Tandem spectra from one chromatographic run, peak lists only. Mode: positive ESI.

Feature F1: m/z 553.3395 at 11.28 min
59.974 | 9
226.955 | 19
441.214 | 28
441.301 | 10
497.282 | 100
498.283 | 87
508.530 | 12
550.627 | 12
551.347 | 11
551.591 | 10

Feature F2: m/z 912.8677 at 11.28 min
158.965 | 9
226.949 | 16
364.259 | 9
494.568 | 100
495.571 | 32
496.569 | 10
577.283 | 11
578.273 | 13
591.259 | 18
637.297 | 13

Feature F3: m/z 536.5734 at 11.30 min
199.162 | 10
200.951 | 11
235.147 | 11
241.213 | 10
441.299 | 20
473.367 | 10
533.387 | 22
534.384 | 26
534.414 | 21
536.578 | 100

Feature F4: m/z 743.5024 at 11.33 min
61.078 | 12
200.959 | 9
226.957 | 23
227.951 | 9
267.096 | 10
362.926 | 16
396.303 | 10
530.230 | 10
631.399 | 13
743.504 | 100

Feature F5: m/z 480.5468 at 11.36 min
226.956 | 8
256.258 | 7
293.106 | 8
414.218 | 8
439.297 | 10
441.297 | 38
442.306 | 12
447.297 | 8
467.193 | 7
480.548 | 100

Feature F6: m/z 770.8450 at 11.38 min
158.968 | 16
226.953 | 100
362.924 | 26
430.913 | 35
431.914 | 15
494.563 | 15
498.905 | 55
499.904 | 12
634.877 | 18
635.871 | 15

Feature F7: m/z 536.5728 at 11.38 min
98.104 | 7
137.121 | 7
172.860 | 7
284.296 | 14
441.293 | 9
493.559 | 7
533.342 | 9
533.381 | 25
534.383 | 11
536.578 | 100

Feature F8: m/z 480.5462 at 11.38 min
184.891 | 21
196.204 | 24
224.913 | 23
242.879 | 24
327.010 | 21
372.177 | 30
420.326 | 27
441.302 | 100
442.293 | 61
478.535 | 25

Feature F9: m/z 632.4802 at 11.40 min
158.965 | 28
226.952 | 62
234.186 | 34
362.930 | 47
366.190 | 23
421.296 | 12
430.916 | 34
566.884 | 16
629.499 | 15
632.487 | 100

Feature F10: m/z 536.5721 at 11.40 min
226.951 | 10
256.269 | 8
284.299 | 15
441.311 | 11
445.381 | 14
520.587 | 9
533.381 | 22
533.828 | 10
534.393 | 11
536.580 | 100

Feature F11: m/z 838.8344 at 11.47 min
158.964 | 17
226.952 | 100
294.936 | 13
324.369 | 12
362.928 | 12
430.914 | 26
498.895 | 20
566.892 | 39
702.866 | 32
770.850 | 14

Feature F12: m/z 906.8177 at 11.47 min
226.952 | 100
362.928 | 46
430.918 | 50
494.564 | 42
498.903 | 23
634.870 | 35
702.861 | 23
770.846 | 38
903.578 | 19
904.565 | 25

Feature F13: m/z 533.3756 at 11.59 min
144.018 | 32
152.866 | 28
158.940 | 30
190.112 | 34
226.952 | 55
284.299 | 97
430.911 | 29
475.243 | 29
530.533 | 39
531.438 | 100

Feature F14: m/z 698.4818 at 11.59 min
158.964 | 15
226.953 | 100
294.945 | 18
430.912 | 62
431.911 | 14
498.906 | 15
566.895 | 32
589.378 | 13
634.869 | 14
698.487 | 37

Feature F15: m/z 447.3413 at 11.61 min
168.104 | 6
176.948 | 6
226.950 | 7
242.921 | 8
243.934 | 6
243.972 | 5
278.162 | 6
286.840 | 6
444.447 | 6
447.347 | 100

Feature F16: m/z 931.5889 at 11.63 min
226.950 | 27
503.247 | 42
565.250 | 52
566.281 | 27
593.269 | 46
594.273 | 31
607.252 | 26
653.300 | 35
885.555 | 24
931.591 | 100

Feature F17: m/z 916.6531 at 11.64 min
158.964 | 13
226.955 | 17
365.178 | 8
494.569 | 32
495.568 | 22
632.386 | 100
633.390 | 23
648.972 | 9
913.088 | 8
916.658 | 14

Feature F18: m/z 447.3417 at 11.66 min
178.987 | 5
188.977 | 4
202.935 | 4
226.955 | 13
242.930 | 11
381.323 | 5
387.350 | 4
443.530 | 4
445.461 | 5
447.345 | 100

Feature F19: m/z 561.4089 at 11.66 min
236.978 | 12
292.971 | 11
330.847 | 11
391.395 | 11
408.241 | 13
558.563 | 73
559.384 | 34
559.472 | 38
559.559 | 51
561.415 | 100

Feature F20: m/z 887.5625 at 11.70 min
226.990 | 40
430.978 | 29
531.323 | 38
549.334 | 49
559.322 | 48
591.353 | 97
592.355 | 81
608.354 | 33
609.362 | 100
610.371 | 42

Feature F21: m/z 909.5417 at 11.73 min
226.953 | 84
430.917 | 31
494.565 | 44
498.909 | 41
538.227 | 36
555.233 | 30
587.258 | 34
631.250 | 67
702.865 | 30
909.549 | 100

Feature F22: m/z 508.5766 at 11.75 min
226.953 | 8
229.238 | 7
440.157 | 8
441.301 | 14
453.252 | 7
464.520 | 8
505.338 | 7
505.412 | 7
506.520 | 10
508.581 | 100

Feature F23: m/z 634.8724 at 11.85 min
158.963 | 42
226.953 | 85
239.089 | 20
240.098 | 12
362.925 | 100
366.189 | 14
430.916 | 74
431.907 | 10
632.439 | 12
632.498 | 11

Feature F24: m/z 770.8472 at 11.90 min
158.964 | 31
226.951 | 100
227.958 | 12
362.926 | 26
430.910 | 27
498.901 | 61
566.887 | 63
634.877 | 15
702.857 | 18
767.558 | 14

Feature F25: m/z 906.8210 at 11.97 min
226.952 | 37
362.926 | 24
430.917 | 20
537.234 | 14
555.241 | 14
587.265 | 17
613.253 | 14
631.258 | 100
632.261 | 30
770.856 | 22

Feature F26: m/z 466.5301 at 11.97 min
135.006 | 6
158.965 | 8
226.956 | 7
227.047 | 8
301.108 | 6
389.010 | 6
396.294 | 6
463.376 | 18
464.370 | 14
466.535 | 100

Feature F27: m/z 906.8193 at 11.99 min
226.953 | 100
537.228 | 89
538.227 | 27
555.243 | 37
581.217 | 61
587.264 | 51
613.242 | 29
631.253 | 67
632.256 | 35
770.848 | 28

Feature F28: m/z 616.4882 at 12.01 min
140.106 | 27
158.118 | 53
180.104 | 16
338.265 | 13
339.270 | 17
360.252 | 100
361.251 | 33
378.262 | 17
557.427 | 13
616.492 | 71

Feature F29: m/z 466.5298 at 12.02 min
144.958 | 7
158.963 | 12
164.991 | 7
226.952 | 15
242.276 | 9
430.911 | 9
463.381 | 11
464.384 | 9
464.521 | 16
466.535 | 100

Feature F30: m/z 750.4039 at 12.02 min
226.957 | 10
618.494 | 9
709.380 | 100
710.388 | 24
711.380 | 54
712.378 | 35
747.493 | 18
747.571 | 9
747.850 | 16
748.508 | 10

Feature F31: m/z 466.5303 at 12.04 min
154.037 | 5
183.181 | 5
195.117 | 6
226.959 | 13
294.932 | 7
427.850 | 5
463.374 | 17
464.376 | 8
464.521 | 5
466.533 | 100

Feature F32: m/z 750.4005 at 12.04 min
226.953 | 14
269.097 | 7
695.349 | 7
709.383 | 100
710.383 | 51
711.381 | 67
712.376 | 24
746.849 | 9
747.505 | 15
747.844 | 13

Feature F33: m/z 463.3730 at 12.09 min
149.022 | 24
158.961 | 42
226.951 | 71
228.911 | 34
256.259 | 29
310.374 | 24
394.025 | 26
428.224 | 25
460.330 | 29
463.377 | 100

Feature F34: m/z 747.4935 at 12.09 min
226.952 | 7
233.080 | 5
693.348 | 11
694.351 | 7
709.380 | 100
710.382 | 51
711.381 | 33
712.389 | 5
744.830 | 6
747.497 | 5

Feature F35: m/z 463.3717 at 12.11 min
149.044 | 20
158.965 | 23
159.968 | 23
214.246 | 21
226.954 | 100
327.871 | 20
387.021 | 20
402.463 | 23
461.473 | 21
463.373 | 79

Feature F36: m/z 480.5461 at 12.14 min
132.994 | 10
159.990 | 10
226.950 | 10
243.219 | 9
436.128 | 11
441.294 | 45
442.311 | 11
477.392 | 13
478.403 | 12
480.552 | 100

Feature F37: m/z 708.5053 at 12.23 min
226.952 | 17
439.206 | 28
495.266 | 63
551.326 | 55
607.393 | 13
608.401 | 11
663.457 | 87
664.458 | 39
665.468 | 17
708.515 | 100

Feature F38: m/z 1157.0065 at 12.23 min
158.964 | 14
226.954 | 21
362.923 | 19
494.567 | 100
495.571 | 46
496.565 | 22
685.425 | 15
974.807 | 13
1153.837 | 18
1157.002 | 14

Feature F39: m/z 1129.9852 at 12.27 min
158.965 | 19
226.951 | 17
430.924 | 17
447.894 | 12
466.535 | 100
467.535 | 66
468.543 | 22
592.260 | 13
991.794 | 16
1129.992 | 16

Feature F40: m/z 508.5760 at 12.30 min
226.947 | 13
254.290 | 11
256.262 | 9
291.081 | 10
371.159 | 10
441.289 | 15
505.331 | 10
506.530 | 11
506.569 | 14
508.580 | 100

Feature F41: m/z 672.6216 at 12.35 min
200.949 | 15
226.951 | 26
362.930 | 19
430.922 | 11
629.364 | 18
630.382 | 15
631.388 | 18
669.564 | 14
669.951 | 15
672.631 | 100

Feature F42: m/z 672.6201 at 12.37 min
158.962 | 23
226.953 | 52
227.959 | 17
362.928 | 21
430.914 | 21
618.664 | 10
629.370 | 17
630.383 | 11
669.449 | 12
672.627 | 100

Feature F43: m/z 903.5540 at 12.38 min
158.961 | 20
226.952 | 100
294.940 | 15
362.926 | 78
430.921 | 26
566.885 | 30
634.877 | 20
702.863 | 18
703.868 | 15
770.850 | 21

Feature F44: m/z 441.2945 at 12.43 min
169.007 | 8
226.951 | 11
353.675 | 11
400.151 | 11
438.290 | 8
438.506 | 10
439.282 | 8
439.357 | 9
439.534 | 8
441.297 | 100

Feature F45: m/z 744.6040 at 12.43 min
226.949 | 15
227.957 | 9
272.193 | 11
362.932 | 11
376.249 | 100
377.247 | 48
430.925 | 9
541.910 | 9
608.917 | 9
672.607 | 11

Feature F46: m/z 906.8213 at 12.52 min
158.963 | 9
226.950 | 100
362.927 | 33
430.911 | 18
494.566 | 12
498.897 | 12
539.262 | 13
581.215 | 10
702.865 | 13
770.848 | 27

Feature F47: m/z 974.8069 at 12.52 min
226.950 | 100
362.927 | 26
430.909 | 28
431.911 | 14
494.553 | 32
566.886 | 17
702.863 | 14
770.858 | 22
838.837 | 25
906.826 | 23

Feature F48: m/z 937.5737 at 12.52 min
226.951 | 82
362.926 | 21
430.913 | 22
522.595 | 22
523.596 | 25
537.225 | 100
538.226 | 38
613.238 | 46
659.276 | 40
937.576 | 86

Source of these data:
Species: Cyanobacteria
Instrument: maXis
Preparation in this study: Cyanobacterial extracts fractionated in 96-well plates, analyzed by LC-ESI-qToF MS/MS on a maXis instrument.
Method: LC-ESI-qToF MS/MS, maXis
Title: Cyanobacteria
Repository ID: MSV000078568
